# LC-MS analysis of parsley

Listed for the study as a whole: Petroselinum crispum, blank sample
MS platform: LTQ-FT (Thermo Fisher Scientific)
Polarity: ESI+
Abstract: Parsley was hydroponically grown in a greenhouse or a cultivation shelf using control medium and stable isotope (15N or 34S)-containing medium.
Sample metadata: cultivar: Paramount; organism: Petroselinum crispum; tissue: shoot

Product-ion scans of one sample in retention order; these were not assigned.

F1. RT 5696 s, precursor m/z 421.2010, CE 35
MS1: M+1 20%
(145.0500,6)
(151.0032,3)
(160.9520,5)
(163.0475,11)
(177.0910,21)
(187.0704,23)
(188.9978,7)
(201.1581,14)
(217.1797,22)
(219.1514,13)
(227.0835,4)
(229.0352,8)
(233.2329,11)
(235.0742,16)
(245.0513,36)
(247.1155,14)
(261.1833,15)
(277.1347,8)
(279.1412,7)
(287.1351,12)
(297.0382,4)
(299.1476,19)
(301.1976,4)
(317.1928,6)
(319.2274,22)
(329.1549,12)
(335.3132,4)
(337.2418,77)
(353.1282,4)
(361.3000,4)
(363.1636,20)
(375.2377,8)
(385.0323,4)
(391.1569,6)
(393.2751,10)
(403.2112,100)

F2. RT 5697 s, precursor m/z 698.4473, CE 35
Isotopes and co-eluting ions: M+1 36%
(307.2104,4)
(409.3875,3)
(483.4451,6)
(501.3329,100)
(519.2975,2)
(627.3571,4)
(645.3497,44)
(662.6506,3)
(663.3587,10)

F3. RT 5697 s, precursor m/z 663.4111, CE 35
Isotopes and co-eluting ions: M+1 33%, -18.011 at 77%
(215.2584,5)
(251.2086,3)
(267.1380,13)
(269.2548,8)
(289.2925,3)
(305.1220,3)
(307.2930,8)
(309.3108,8)
(313.2343,4)
(323.2079,4)
(339.1980,6)
(341.2726,7)
(359.2679,6)
(377.2501,5)
(395.2421,6)
(397.2982,3)
(411.2978,6)
(413.2991,7)
(415.3318,7)
(433.3003,8)
(451.1794,3)
(475.4344,3)
(499.4702,8)
(501.4670,47)
(503.3180,3)
(517.3692,4)
(519.4496,16)
(529.4421,11)
(543.4447,4)
(585.3006,6)
(591.3310,5)
(609.4992,18)
(615.4017,3)
(627.5435,35)
(644.7156,6)
(645.3961,100)

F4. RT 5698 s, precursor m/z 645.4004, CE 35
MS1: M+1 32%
(195.1458,8)
(213.1542,9)
(229.2400,6)
(233.1649,6)
(267.1861,8)
(269.2648,23)
(275.1063,7)
(277.2661,7)
(281.1825,6)
(287.1386,6)
(305.2458,9)
(307.3089,11)
(323.2845,17)
(325.2627,6)
(339.3013,13)
(341.2726,36)
(343.3287,6)
(359.2372,25)
(377.2418,13)
(395.2641,22)
(397.2434,10)
(415.2506,30)
(433.3104,52)
(501.4202,16)
(517.4380,6)
(541.4584,6)
(553.4981,7)
(567.4104,6)
(569.3214,6)
(571.3232,12)
(585.4609,7)
(591.3998,13)
(597.4011,6)
(609.3561,62)
(626.8917,6)
(627.5099,100)

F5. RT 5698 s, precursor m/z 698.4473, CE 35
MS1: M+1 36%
(235.2894,2)
(260.9744,2)
(291.0383,3)
(298.9208,2)
(305.0674,2)
(308.0981,3)
(323.2513,3)
(359.4329,3)
(360.4473,8)
(431.2888,9)
(445.1285,5)
(447.5119,3)
(450.3555,3)
(456.5107,3)
(481.3879,4)
(485.4655,12)
(500.0725,5)
(501.4258,20)
(502.3958,33)
(503.3884,100)
(509.7595,2)
(525.0104,6)
(526.3038,4)
(564.3542,5)
(581.8799,8)
(611.9619,6)
(629.4727,6)
(640.3735,3)
(646.8601,7)
(647.4740,86)
(654.0430,3)
(665.1792,11)
(672.2641,2)
(673.7236,3)
(682.1342,18)
(683.1820,9)

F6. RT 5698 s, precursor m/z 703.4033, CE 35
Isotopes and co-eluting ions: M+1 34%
(453.2798,27)
(491.3115,100)

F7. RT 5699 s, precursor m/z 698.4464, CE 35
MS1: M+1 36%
(307.3435,3)
(409.4070,3)
(483.4669,7)
(501.4040,100)
(627.3245,3)
(644.8931,3)
(645.4991,38)
(662.6384,2)
(663.3265,11)

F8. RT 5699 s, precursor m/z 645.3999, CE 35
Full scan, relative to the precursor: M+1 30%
(195.1156,8)
(213.1514,7)
(215.1674,6)
(225.2332,5)
(229.2050,5)
(267.1184,8)
(269.1732,23)
(285.2282,7)
(295.3115,6)
(305.2875,7)
(307.2156,11)
(313.3782,6)
(317.2520,6)
(321.2075,5)
(323.3443,18)
(325.2960,7)
(339.2306,11)
(341.2906,31)
(343.2612,7)
(359.3555,24)
(377.3231,9)
(395.3110,19)
(397.2999,10)
(415.3593,24)
(433.3622,45)
(501.3986,12)
(517.4797,7)
(541.4818,5)
(553.2912,6)
(567.4141,7)
(569.3881,6)
(571.2568,8)
(591.4730,12)
(597.4263,6)
(609.5192,59)
(627.3940,100)

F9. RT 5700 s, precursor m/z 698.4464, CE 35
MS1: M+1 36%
(309.1759,4)
(395.2632,3)
(428.3181,2)
(429.4377,2)
(469.2619,4)
(481.1968,3)
(484.2687,3)
(487.5503,3)
(497.6504,2)
(501.4269,24)
(502.4279,39)
(503.4895,71)
(549.5356,3)
(587.4262,3)
(599.6220,5)
(629.4568,4)
(645.7285,2)
(647.4630,100)
(654.4963,5)
(663.8268,4)
(664.6559,15)
(665.3156,32)
(682.5685,5)
(683.4628,2)

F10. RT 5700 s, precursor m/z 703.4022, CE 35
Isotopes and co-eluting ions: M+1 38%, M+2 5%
(453.2947,26)
(491.2897,100)

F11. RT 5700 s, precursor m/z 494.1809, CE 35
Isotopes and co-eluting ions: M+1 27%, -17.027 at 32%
(166.0917,12)
(167.0448,11)
(197.0912,13)
(227.1072,24)
(242.2100,100)
(257.2690,16)
(264.0404,9)
(268.3067,20)
(273.9966,8)
(282.1651,8)
(287.2120,16)
(288.0370,14)
(295.2251,14)
(321.3238,22)
(329.0673,21)
(342.1721,11)
(370.2609,14)
(382.1337,28)
(392.1986,18)
(395.2313,14)
(406.4520,44)
(417.5139,20)
(423.7412,18)
(427.3151,21)
(430.2684,28)
(433.4225,14)
(448.0893,11)
(449.3241,11)
(450.3687,24)
(463.2212,7)
(476.1298,94)
(477.1664,49)

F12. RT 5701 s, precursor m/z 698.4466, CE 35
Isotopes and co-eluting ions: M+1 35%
(307.2621,4)
(409.3675,3)
(483.4618,7)
(501.4023,100)
(609.3948,2)
(627.4523,3)
(645.2994,42)
(663.2675,12)

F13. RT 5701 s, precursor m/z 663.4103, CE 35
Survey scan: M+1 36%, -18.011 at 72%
(267.1817,20)
(268.1432,14)
(269.2190,15)
(307.2731,6)
(308.2322,10)
(310.3452,8)
(340.2523,8)
(341.2738,8)
(342.1923,9)
(343.3871,7)
(359.2501,7)
(360.1745,6)
(378.1473,8)
(411.3575,6)
(413.3039,14)
(414.3469,7)
(416.1460,6)
(433.3002,19)
(466.4124,6)
(467.2178,11)
(500.6928,14)
(501.5040,29)
(502.4097,66)
(518.5815,6)
(519.7032,18)
(520.6234,23)
(572.2784,11)
(586.2257,9)
(592.5117,6)
(604.4935,12)
(610.4544,23)
(616.2645,10)
(627.8810,22)
(628.5986,32)
(645.5225,39)
(646.3835,100)

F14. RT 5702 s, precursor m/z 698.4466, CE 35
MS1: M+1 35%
(222.9150,3)
(297.2912,3)
(308.2070,7)
(333.2981,4)
(353.3655,5)
(403.0201,3)
(414.3347,2)
(415.2123,5)
(429.2397,4)
(431.2967,3)
(438.1001,3)
(448.1415,5)
(469.3404,3)
(484.0835,5)
(485.0366,6)
(487.1370,5)
(500.8840,2)
(501.4871,17)
(502.3885,26)
(503.4710,100)
(519.0753,3)
(525.3408,2)
(570.9743,2)
(629.5331,8)
(645.5821,6)
(647.4029,64)
(663.8192,4)
(665.0761,21)
(682.7142,4)
(683.3532,3)

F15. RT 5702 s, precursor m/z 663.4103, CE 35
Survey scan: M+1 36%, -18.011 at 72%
(233.0505,4)
(268.2542,5)
(309.3121,12)
(311.3556,8)
(320.2681,5)
(324.3118,7)
(337.1544,5)
(349.4147,5)
(354.0528,4)
(411.3028,10)
(413.1409,8)
(414.4095,5)
(417.4330,7)
(428.4564,5)
(463.3533,8)
(467.1008,7)
(468.1740,6)
(485.4581,7)
(497.3013,7)
(498.3191,6)
(501.5224,5)
(502.4767,16)
(503.4377,17)
(508.5815,5)
(521.6805,5)
(531.6418,12)
(549.4903,7)
(551.4938,7)
(573.5857,5)
(587.4813,5)
(589.6180,4)
(591.4314,16)
(605.5450,13)
(629.3355,40)
(646.3577,7)
(647.3286,100)

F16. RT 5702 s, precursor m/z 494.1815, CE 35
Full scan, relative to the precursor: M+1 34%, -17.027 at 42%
(155.0544,26)
(175.1711,15)
(178.0832,10)
(209.2154,9)
(242.3024,48)
(253.8884,10)
(265.2279,31)
(269.0331,36)
(285.2428,19)
(296.9844,23)
(297.7234,9)
(338.3733,12)
(346.4216,12)
(349.1519,17)
(375.3226,12)
(379.1934,30)
(388.4641,16)
(396.3744,25)
(403.4011,8)
(413.0907,19)
(419.7470,23)
(423.3899,10)
(429.9957,16)
(433.3500,77)
(435.3440,22)
(436.3294,17)
(437.5190,20)
(438.2831,11)
(445.1383,15)
(449.3099,20)
(457.0722,8)
(459.0251,9)
(464.3359,10)
(475.4250,63)
(476.1967,100)
(477.0341,18)

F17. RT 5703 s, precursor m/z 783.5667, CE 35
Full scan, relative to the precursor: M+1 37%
(289.3434,18)
(356.0928,7)
(367.0937,8)
(370.9615,7)
(405.0122,8)
(410.8864,4)
(475.2941,6)
(477.3798,6)
(487.5063,11)
(502.5659,6)
(503.5961,100)
(519.4643,6)
(521.2710,30)
(523.4160,10)
(525.6420,11)
(538.2754,6)
(561.2418,6)
(593.5559,4)
(603.4136,18)
(608.0671,8)
(633.3779,4)
(637.7484,9)
(651.1848,10)
(653.4449,12)
(679.5521,8)
(709.3568,4)
(717.3995,6)
(719.1254,18)
(720.3343,5)
(721.0759,9)
(729.5109,13)
(737.1451,31)
(748.4343,9)
(750.4885,8)
(765.6114,31)
(774.3663,7)

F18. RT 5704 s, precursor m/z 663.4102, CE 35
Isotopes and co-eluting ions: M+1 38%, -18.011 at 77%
(213.0395,10)
(233.2338,6)
(267.2796,16)
(268.2468,7)
(269.2051,9)
(287.2788,6)
(295.0190,5)
(307.2773,13)
(308.3609,13)
(309.3289,17)
(342.2134,9)
(355.2883,6)
(377.3647,6)
(397.3203,6)
(411.0119,12)
(412.3139,7)
(413.4132,7)
(414.9614,6)
(434.3372,6)
(446.5099,6)
(467.1038,10)
(501.4217,22)
(502.4861,51)
(519.5178,9)
(520.3917,15)
(530.4413,10)
(544.4736,7)
(592.5677,10)
(610.5395,17)
(615.2042,10)
(616.5710,9)
(618.4658,5)
(627.5358,11)
(628.5082,26)
(645.4772,40)
(646.4020,100)

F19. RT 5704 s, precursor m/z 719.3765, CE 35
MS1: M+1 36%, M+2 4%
(391.3855,2)
(431.4118,3)
(469.2411,27)
(470.3051,4)
(491.3394,2)
(506.6058,4)
(507.2076,100)
(508.3718,13)
(531.4901,2)
(536.9059,3)
(556.4017,2)
(619.0960,2)
(661.3506,4)
(687.5300,3)
(701.5662,7)
(702.6809,6)

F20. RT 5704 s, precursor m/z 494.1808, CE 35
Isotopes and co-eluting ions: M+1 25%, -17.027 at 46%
(154.9639,37)
(158.0367,8)
(168.8975,10)
(212.9928,8)
(241.1908,17)
(242.2455,100)
(243.2608,38)
(261.0647,13)
(263.1997,10)
(270.2527,17)
(280.1300,41)
(298.3721,32)
(309.1185,14)
(322.3968,26)
(345.2973,9)
(349.0518,5)
(360.2657,13)
(361.1259,12)
(371.2126,21)
(379.3416,7)
(392.3175,15)
(394.2050,30)
(404.1197,32)
(406.0769,8)
(410.4638,15)
(420.3990,8)
(427.4225,8)
(430.5102,18)
(432.2914,18)
(434.3245,14)
(436.2125,12)
(463.1956,20)
(469.0699,26)
(476.1383,54)
(476.9069,41)

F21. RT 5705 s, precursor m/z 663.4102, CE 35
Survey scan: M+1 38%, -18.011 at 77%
(243.1152,9)
(245.0886,7)
(251.1154,7)
(268.2238,13)
(269.2795,11)
(295.2244,14)
(297.2646,7)
(303.1552,8)
(307.2952,14)
(311.2561,10)
(324.3839,7)
(325.1648,7)
(339.0691,7)
(367.3740,9)
(405.2664,7)
(414.1180,14)
(427.2368,7)
(444.4220,10)
(491.1889,13)
(497.2496,8)
(501.5979,18)
(503.5105,57)
(519.7582,7)
(521.4855,11)
(531.7076,7)
(551.2875,13)
(561.1749,9)
(569.0801,7)
(591.3960,7)
(593.4155,8)
(605.3607,18)
(607.4166,20)
(611.2714,14)
(629.3904,46)
(641.9301,15)
(647.4825,100)

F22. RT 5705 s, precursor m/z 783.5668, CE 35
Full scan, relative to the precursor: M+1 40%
(287.2834,6)
(305.1339,11)
(349.1270,7)
(369.2642,8)
(372.3721,7)
(383.2415,5)
(407.4432,14)
(425.2563,8)
(447.1186,6)
(472.5129,9)
(482.7256,8)
(487.1440,7)
(491.4833,7)
(503.3522,100)
(521.4119,63)
(549.6005,6)
(584.5159,6)
(587.6764,7)
(593.2885,12)
(599.1111,6)
(621.0396,15)
(621.7685,9)
(622.5949,6)
(629.5848,6)
(649.6674,18)
(681.1927,5)
(704.3203,11)
(707.8710,29)
(708.9389,11)
(719.1726,41)
(720.2858,19)
(722.5676,11)
(733.9354,9)
(736.4410,22)
(737.4677,35)
(765.4593,31)

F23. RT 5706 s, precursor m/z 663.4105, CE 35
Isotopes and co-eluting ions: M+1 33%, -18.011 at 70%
(214.9624,8)
(254.0760,7)
(267.1258,22)
(269.3233,7)
(291.2934,8)
(307.2234,5)
(326.2563,5)
(341.2400,8)
(342.3732,7)
(360.3743,9)
(411.1270,5)
(412.2784,10)
(413.3296,11)
(414.3085,8)
(415.6964,6)
(437.4677,7)
(461.5167,6)
(467.0768,8)
(478.5336,7)
(500.5304,8)
(501.4722,12)
(502.5324,57)
(518.3251,6)
(519.5778,11)
(520.2454,14)
(529.4390,10)
(530.3856,14)
(562.5859,5)
(574.6581,6)
(586.2264,7)
(592.6581,9)
(608.3960,9)
(610.2780,18)
(628.4405,59)
(645.7005,25)
(646.4423,100)

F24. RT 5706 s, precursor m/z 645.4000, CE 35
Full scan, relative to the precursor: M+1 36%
(213.0537,7)
(215.2136,7)
(267.0742,7)
(269.2596,18)
(270.1594,11)
(278.7503,6)
(306.2618,6)
(307.2466,8)
(308.2955,6)
(323.2438,19)
(324.3715,10)
(339.2238,13)
(340.1866,10)
(341.2137,22)
(342.3218,21)
(359.3672,11)
(360.3043,14)
(377.1186,8)
(378.2113,10)
(395.3512,12)
(396.3508,13)
(415.3574,11)
(416.2322,17)
(433.1755,25)
(434.3306,27)
(502.3979,11)
(518.3622,6)
(554.4196,6)
(571.4837,5)
(572.4304,11)
(592.5253,13)
(598.4088,8)
(609.3840,10)
(610.4361,55)
(627.3106,17)
(628.3795,100)

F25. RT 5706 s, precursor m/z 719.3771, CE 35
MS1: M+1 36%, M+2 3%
(264.1019,2)
(333.1699,2)
(349.3200,3)
(447.3850,2)
(469.2015,29)
(470.2244,3)
(507.2300,100)
(508.3384,25)
(517.1057,3)
(545.3802,3)
(584.7491,3)
(585.3586,2)
(606.6457,3)
(645.9212,2)
(674.8325,3)
(683.5021,3)
(701.4050,7)
(702.7723,5)

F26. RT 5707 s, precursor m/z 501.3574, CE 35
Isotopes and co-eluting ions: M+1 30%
(149.1516,8)
(159.0984,11)
(171.1391,8)
(177.1275,6)
(183.0830,6)
(194.9637,23)
(196.0552,18)
(198.1117,7)
(214.1449,11)
(215.1705,6)
(216.2498,4)
(254.2764,8)
(269.1494,12)
(270.1467,8)
(289.2668,4)
(298.2573,4)
(312.3022,5)
(314.3527,6)
(316.3748,4)
(326.4050,5)
(374.4201,8)
(389.7391,5)
(390.3805,6)
(392.3682,37)
(394.4556,4)
(402.9786,5)
(404.4001,12)
(409.2632,18)
(410.3794,100)
(427.8511,5)
(428.4848,21)
(446.4597,13)
(448.4171,6)
(466.3208,10)
(483.7026,16)
(484.4685,83)

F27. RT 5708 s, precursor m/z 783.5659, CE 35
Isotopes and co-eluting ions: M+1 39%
(295.1046,3)
(310.2850,4)
(365.3429,4)
(369.2692,3)
(385.3034,4)
(389.2764,3)
(403.2642,7)
(415.1246,5)
(441.4213,4)
(453.0207,5)
(487.2739,5)
(495.6878,3)
(503.4159,100)
(507.2930,5)
(521.3964,41)
(526.4850,7)
(539.5140,8)
(543.1667,5)
(546.4222,4)
(560.6287,4)
(579.6111,5)
(649.0757,7)
(665.2365,10)
(667.6811,5)
(679.4685,11)
(697.8245,5)
(709.0557,6)
(716.1358,4)
(719.1785,15)
(720.6678,14)
(726.1939,20)
(727.6199,5)
(729.0646,3)
(737.3077,5)
(747.3459,5)
(765.1883,15)

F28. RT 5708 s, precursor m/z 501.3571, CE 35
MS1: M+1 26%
(149.0562,13)
(159.0348,18)
(171.1027,4)
(173.0690,5)
(177.1477,8)
(183.1412,6)
(185.1332,5)
(187.0442,6)
(195.1991,31)
(197.0989,5)
(199.1772,6)
(209.1120,4)
(211.0845,6)
(213.2038,6)
(215.2015,15)
(223.0991,4)
(233.1355,5)
(251.2923,5)
(253.2633,7)
(267.2513,5)
(269.2403,13)
(271.2788,5)
(289.3162,9)
(307.2183,5)
(311.2530,8)
(325.3269,7)
(389.2990,8)
(391.3996,41)
(403.3035,9)
(409.4378,100)
(417.4151,5)
(427.3191,32)
(445.4977,14)
(447.4603,7)
(465.5468,14)
(483.3309,85)

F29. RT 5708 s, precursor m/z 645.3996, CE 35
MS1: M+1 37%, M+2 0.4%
(195.2417,8)
(211.1927,8)
(223.1170,8)
(269.2486,24)
(270.1828,12)
(275.2408,8)
(285.3260,8)
(297.2598,8)
(305.2656,11)
(307.3103,12)
(323.2700,15)
(324.3542,9)
(341.2050,25)
(342.3344,26)
(359.3184,28)
(360.3215,17)
(377.2068,13)
(395.2393,25)
(396.2660,20)
(397.3524,10)
(415.3465,20)
(416.3424,23)
(433.1417,42)
(434.1754,29)
(502.4446,14)
(518.4026,11)
(554.4156,9)
(568.4550,8)
(572.3705,17)
(586.2772,9)
(592.5281,15)
(598.4346,10)
(609.4880,26)
(610.5040,63)
(627.3754,31)
(628.3780,100)

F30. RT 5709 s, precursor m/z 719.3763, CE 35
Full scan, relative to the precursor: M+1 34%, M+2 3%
(324.3086,3)
(367.0026,4)
(469.2101,33)
(470.2321,9)
(507.1804,100)
(508.2974,22)
(525.3476,3)
(534.0772,2)
(545.3001,6)
(569.3824,2)
(631.4362,3)
(646.3668,2)
(664.3132,3)
(701.5146,5)
(702.4295,5)

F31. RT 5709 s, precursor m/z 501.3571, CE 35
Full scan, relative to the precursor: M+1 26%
(149.0776,15)
(150.0450,7)
(157.1356,4)
(158.9918,20)
(160.0648,14)
(173.2222,4)
(177.1672,6)
(195.1146,19)
(196.1801,16)
(201.2170,4)
(214.2261,4)
(215.2021,11)
(231.1880,4)
(254.0702,5)
(269.2668,10)
(270.2333,5)
(294.3059,5)
(311.6818,7)
(326.3089,5)
(329.2462,4)
(356.3304,4)
(390.4484,9)
(404.3051,8)
(408.4878,4)
(409.6996,36)
(410.4691,67)
(418.4073,5)
(427.3590,5)
(428.3891,26)
(445.8275,6)
(446.4867,12)
(448.4054,9)
(458.3932,4)
(466.2692,12)
(484.4192,100)
(485.3537,7)

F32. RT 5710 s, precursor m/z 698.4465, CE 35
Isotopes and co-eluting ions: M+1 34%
(483.3315,3)
(501.3169,72)
(502.3138,7)
(627.3819,5)
(645.3419,100)
(646.3827,5)
(663.2281,30)
(680.4633,2)

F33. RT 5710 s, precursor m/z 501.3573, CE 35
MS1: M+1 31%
(149.0610,13)
(159.1330,16)
(171.1161,4)
(173.1141,7)
(177.0489,9)
(185.1182,4)
(186.9875,5)
(195.1698,34)
(197.1476,5)
(211.1122,4)
(213.1039,7)
(215.1995,14)
(233.1503,9)
(251.1454,6)
(253.1742,8)
(267.2500,4)
(269.2760,12)
(271.2112,5)
(297.3531,4)
(307.3460,4)
(309.2734,4)
(311.2322,8)
(325.3167,4)
(327.3664,5)
(373.3463,4)
(381.2668,6)
(389.2746,9)
(391.3732,43)
(403.3294,8)
(409.4279,100)
(417.4171,4)
(427.3866,31)
(445.4052,14)
(447.4537,7)
(465.4540,9)
(483.3808,78)

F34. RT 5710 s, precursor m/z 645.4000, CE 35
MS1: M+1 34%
(195.1013,9)
(243.2077,7)
(249.1814,8)
(267.2638,7)
(269.3247,31)
(270.2621,12)
(285.2543,8)
(305.3294,8)
(307.3491,12)
(323.2678,17)
(324.1707,11)
(339.2340,18)
(340.2848,11)
(341.3162,30)
(342.3693,22)
(359.3731,15)
(360.2396,15)
(377.2135,11)
(378.2998,11)
(395.3187,27)
(396.2708,16)
(415.1777,14)
(416.2753,22)
(433.3177,34)
(434.3483,28)
(501.5071,10)
(502.3585,8)
(554.1666,8)
(572.4647,13)
(586.4188,7)
(592.4344,13)
(598.1789,11)
(609.4384,16)
(610.4354,64)
(627.5718,42)
(628.4010,100)

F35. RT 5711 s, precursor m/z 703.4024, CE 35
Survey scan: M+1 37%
(453.3061,28)
(454.2510,6)
(491.3000,100)
(492.2767,24)
(686.4185,5)

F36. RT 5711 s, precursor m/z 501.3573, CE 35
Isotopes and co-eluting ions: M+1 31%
(149.0181,13)
(150.0473,6)
(159.1220,19)
(160.1555,6)
(177.1917,6)
(185.1411,6)
(195.1529,29)
(196.1291,11)
(213.2095,6)
(214.1798,7)
(215.2085,12)
(216.2270,9)
(251.2189,6)
(269.2673,10)
(270.3034,8)
(272.3161,5)
(289.1437,7)
(300.2138,5)
(311.2152,6)
(315.2284,6)
(389.4574,6)
(390.4461,9)
(391.4248,13)
(392.3582,30)
(403.4210,5)
(404.4131,8)
(409.3183,39)
(410.4950,89)
(427.3954,13)
(428.4489,27)
(445.5056,6)
(448.2451,6)
(465.4366,5)
(466.4332,12)
(483.4542,21)
(484.4205,100)

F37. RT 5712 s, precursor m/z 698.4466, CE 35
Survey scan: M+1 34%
(413.0853,3)
(483.3123,3)
(501.3777,93)
(502.3597,4)
(519.2512,4)
(609.4758,2)
(627.2734,2)
(645.3303,100)
(646.3585,3)
(662.4662,8)
(663.2489,34)

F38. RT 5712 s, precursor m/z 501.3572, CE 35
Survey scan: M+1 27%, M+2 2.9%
(145.0678,10)
(149.0260,15)
(159.0876,23)
(171.1073,7)
(173.0540,9)
(177.0811,11)
(185.0405,8)
(187.1522,6)
(195.0951,31)
(199.0264,7)
(211.0523,6)
(213.1807,8)
(215.1410,10)
(225.2458,5)
(233.0987,10)
(250.9576,6)
(253.1422,9)
(269.1668,14)
(271.2863,5)
(289.1427,9)
(299.1621,5)
(315.2899,7)
(323.3596,5)
(367.2955,5)
(373.3708,5)
(381.3817,5)
(389.4129,12)
(391.4296,40)
(403.3807,8)
(409.4073,100)
(417.3872,6)
(427.3191,27)
(445.4793,22)
(447.4029,11)
(465.4874,8)
(483.4630,87)

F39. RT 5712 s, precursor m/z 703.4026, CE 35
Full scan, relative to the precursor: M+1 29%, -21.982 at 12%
(453.2944,27)
(454.3347,5)
(491.3491,100)
(492.3344,19)
(686.5284,4)

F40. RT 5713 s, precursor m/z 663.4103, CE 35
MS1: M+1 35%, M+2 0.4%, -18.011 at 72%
(267.2812,8)
(268.1302,6)
(309.1403,7)
(310.2785,5)
(311.3448,15)
(335.1797,6)
(342.9468,8)
(383.0461,6)
(397.3268,11)
(405.6625,10)
(413.3817,6)
(417.4357,6)
(447.2598,7)
(453.2583,7)
(459.3790,5)
(501.3105,9)
(502.3658,7)
(503.4009,21)
(521.0219,8)
(521.6292,8)
(524.4579,13)
(527.5237,8)
(531.3831,10)
(543.5808,6)
(549.7764,6)
(553.3369,11)
(575.5425,5)
(593.4281,8)
(605.5469,5)
(607.3523,9)
(609.3021,14)
(611.3741,15)
(621.1878,6)
(628.5173,7)
(629.4986,26)
(647.3245,100)
